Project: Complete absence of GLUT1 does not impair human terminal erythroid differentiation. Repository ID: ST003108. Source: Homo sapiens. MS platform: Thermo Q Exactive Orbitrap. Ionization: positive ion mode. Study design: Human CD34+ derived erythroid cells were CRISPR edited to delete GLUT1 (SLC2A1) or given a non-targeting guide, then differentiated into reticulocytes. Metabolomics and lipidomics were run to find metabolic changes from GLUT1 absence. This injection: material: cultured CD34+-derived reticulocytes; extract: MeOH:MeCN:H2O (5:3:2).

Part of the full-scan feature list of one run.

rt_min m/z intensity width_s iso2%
2.02 339.1537 1.0e5 2 -
2.02 271.1897 9.8e4 2 -
2.02 269.1743 9.2e4 2 -
2.02 322.2370 9.0e4 2 -
2.02 253.1794 8.7e4 2 -
2.02 349.1616 6.4e4 7 -
2.02 283.1898 5.5e4 5 -
2.02 403.2926 5.0e4 2 -
2.02 123.0807 4.3e4 3 -
2.02 177.1636 3.4e4 1 -
2.02 279.2313 2.9e4 15 -
2.02 716.5200 2.7e4 12 -
2.02 333.2033 2.0e4 5 -
2.02 774.5986 1.9e4 13 -
2.02 203.1063 2.4e5 2 -
2.02 313.2366 2.1e5 2 -
2.02 811.6669 1.1e5 8 -
2.02 221.1169 8.3e4 2 -
2.02 778.5718 7.0e4 16 -
2.02 165.0545 5.0e4 2 -
2.02 350.2319 4.7e4 1 -
2.02 412.3412 4.7e4 1 -
2.02 141.0850 4.5e4 7 -
2.02 371.3626 3.5e4 1 -
2.02 337.1615 3.4e4 3 -
2.02 700.4512 2.2e4 2 -
2.03 72.0690 2.6e5 2 -
2.03 219.1748 1.5e5 2 -
2.03 246.6055 9.6e4 2 -
2.03 119.0704 8.2e4 1 -
2.03 361.3205 8.1e4 2 -
2.03 205.1221 6.1e4 2 -
2.03 68.0503 6.0e4 3 -
2.03 289.1428 5.9e4 1 -
2.03 159.0802 5.7e4 2 -
2.03 772.6194 5.4e4 6 -
2.03 595.0125 5.3e4 1 -
2.03 226.0922 4.5e4 2 -
2.03 767.5392 4.1e4 7 -
2.03 706.5827 4.1e4 8 -
2.03 72.0452 3.9e4 6 -
2.03 798.6273 3.1e4 6 -
2.03 477.1983 3.0e4 2 -
2.03 377.2309 2.4e4 1 -
2.03 294.2271 1.9e4 3 -
2.03 395.2421 2.5e5 2 -
2.03 309.1690 2.4e5 2 -
2.03 417.2239 1.4e5 2 -
2.03 149.0595 1.2e5 2 -
2.03 209.1533 8.3e4 2 -
2.03 423.2343 7.1e4 2 -
2.03 573.0305 6.2e4 1 -
2.03 730.5925 5.0e4 8 -
2.03 418.2794 4.0e4 2 -
2.03 571.0336 3.8e4 1 -
2.03 351.2139 3.5e4 7 -
2.03 775.6372 3.0e4 6 -
2.03 321.2042 2.1e4 8 -
2.04 402.3570 2.5e5 2 -
2.04 476.3725 9.1e4 2 -
2.04 314.3410 6.8e4 1 -
2.04 546.3520 4.9e4 4 -
2.04 422.3232 2.8e4 2 -
2.04 487.2270 2.1e4 1 -
2.04 239.2002 2.0e4 14 -
2.04 744.5880 1.9e4 8 -
2.04 816.6453 1.6e4 3 -
2.04 322.2583 1.4e4 4 -
2.05 786.5991 2.3e5 11 -
2.05 198.1850 2.0e5 2 -
2.05 349.1405 1.6e5 3 -
2.05 750.5415 1.3e5 14 -
2.05 788.6135 1.3e5 6 15
2.05 643.3442 1.2e5 1 -
2.05 265.1793 1.1e5 4 -
2.05 256.2994 1.1e5 2 -
2.05 247.1300 1.0e5 1 -
2.05 740.5210 7.4e4 16 -
2.05 329.0045 7.3e4 1 -
2.05 327.0075 6.3e4 2 -
2.05 813.6807 4.9e4 7 -
2.05 785.6511 4.5e4 8 -
2.05 779.5755 4.4e4 6 -
2.05 776.5532 3.9e4 15 -
2.05 266.1826 3.5e4 2 -
2.05 748.6183 3.4e4 8 -
2.05 329.2695 2.4e4 3 -
2.05 812.5428 2.1e4 10 -
2.05 355.1484 2.3e5 2 -
2.05 701.5578 2.0e5 6 -
2.05 760.5822 1.9e5 11 -
2.05 732.5525 6.8e4 8 -
2.05 124.9999 6.5e4 13 -
2.05 299.1827 6.2e4 6 -
2.05 812.6702 5.5e4 8 -
2.05 724.5236 3.2e4 12 -
2.05 500.2761 2.8e4 2 -
2.05 127.1118 2.1e4 2 -
2.05 731.5401 2.1e4 9 -
2.05 241.1795 1.8e4 5 -
2.05 195.1013 1.5e4 3 -
2.06 371.3262 2.3e5 2 -
2.06 370.2581 2.3e5 2 -
2.06 452.3726 2.0e5 2 -
2.06 796.6189 1.7e5 10 -
2.06 223.0961 1.2e5 2 -
2.06 286.3099 1.2e5 2 -
2.06 746.6040 8.8e4 11 -
2.06 812.6146 8.4e4 10 22
2.06 482.3594 7.9e4 3 -
2.06 241.1066 7.4e4 2 -
2.06 394.2948 7.0e4 1 -
2.06 331.1507 5.8e4 2 -
2.06 305.1717 5.7e4 2 -
2.06 774.6330 5.4e4 6 -
2.06 297.1693 4.6e4 2 -
2.06 510.3911 4.2e4 6 -
2.06 423.3227 3.6e4 3 -
2.06 381.3287 3.2e4 13 -
2.06 73.0656 3.0e4 2 -
2.06 464.3495 2.8e4 2 -
2.06 714.5052 2.5e4 5 -
2.06 330.2269 2.1e4 6 -
2.06 263.1621 1.7e4 2 -
2.06 578.2711 1.6e4 5 -
2.07 414.3569 2.3e5 2 -
2.07 284.3307 2.2e5 3 -
2.07 315.1560 1.9e5 2 -
2.07 415.2108 1.6e5 2 -
2.07 413.0721 1.3e5 2 -
2.07 437.1928 1.3e5 2 -
2.07 310.2006 6.8e4 2 -
2.07 373.0797 6.4e4 2 -
2.07 823.6576 5.2e4 2 -
2.07 391.0903 3.7e4 2 -
2.07 235.1327 3.6e4 2 -
2.07 489.2814 3.4e4 1 -
2.07 436.1482 3.4e4 2 -
2.07 460.2682 3.1e4 1 -
2.07 289.6731 2.7e4 2 -
2.07 349.1978 2.3e4 2 -
2.07 269.2105 1.6e4 4 -
2.07 167.1065 1.5e4 3 -
2.07 398.3622 1.5e5 2 -
2.07 331.3101 1.3e5 3 -
2.07 291.1564 2.6e4 2 -
2.07 255.1950 2.2e4 2 -
2.07 70.0659 1.9e4 4 -
2.07 96.0687 1.9e4 3 -
2.08 172.1694 7.1e4 2 -
2.08 321.1667 6.0e4 2 -
2.08 141.9832 2.1e4 2 -
2.09 304.2993 1.5e5 3 -
2.09 440.4090 4.7e4 2 -
2.09 379.3678 3.0e4 2 -
2.09 440.3725 2.0e4 2 -
2.09 330.2633 1.5e4 2 -
2.10 179.1064 1.7e5 2 -
2.10 251.1637 1.5e5 2 -
2.10 413.2865 8.9e4 2 -
2.10 335.2187 8.7e4 4 -
2.10 358.3672 8.3e4 3 -
2.10 279.1926 6.0e4 2 -
2.10 326.3411 3.0e4 3 -
2.10 373.2943 2.4e4 2 -
2.10 201.1846 1.6e4 2 -
2.10 410.3466 1.3e4 2 -
2.10 491.2971 5.6e4 2 -
2.10 431.3237 5.5e4 2 -
2.10 312.2162 5.0e4 3 -
2.10 267.1949 4.4e4 7 -
2.10 278.2086 3.8e4 2 -
2.10 383.2580 3.7e4 7 -
2.10 329.1488 3.7e4 2 -
2.10 256.2266 3.3e4 2 -
2.10 153.1272 2.0e4 4 -
2.11 830.5651 1.7e5 3 21
2.11 723.5397 1.5e5 2 -
2.11 834.5962 1.2e5 3 -
2.11 756.5514 9.4e4 10 -
2.11 858.5810 8.7e4 3 -
2.11 546.3521 8.4e4 2 -
2.11 296.2216 7.6e4 2 -
2.11 697.5239 7.6e4 2 -
2.11 167.0701 7.5e4 2 -
2.11 403.2448 5.5e4 2 -
2.11 121.0648 5.3e4 2 -
2.11 766.5711 5.2e4 4 -
2.11 118.0653 4.8e4 3 -
2.11 532.3728 4.8e4 3 -
2.11 743.5397 4.6e4 25 -
2.11 772.5205 4.4e4 2 -
2.11 504.3416 4.2e4 2 -
2.11 212.2006 4.1e4 2 -
2.11 794.5643 3.7e4 4 -
2.11 300.2892 3.6e4 3 -
2.11 540.4248 3.6e4 2 -
2.11 374.1405 3.5e4 3 -
2.11 381.2424 3.2e4 4 -
2.11 835.6615 2.7e4 2 -
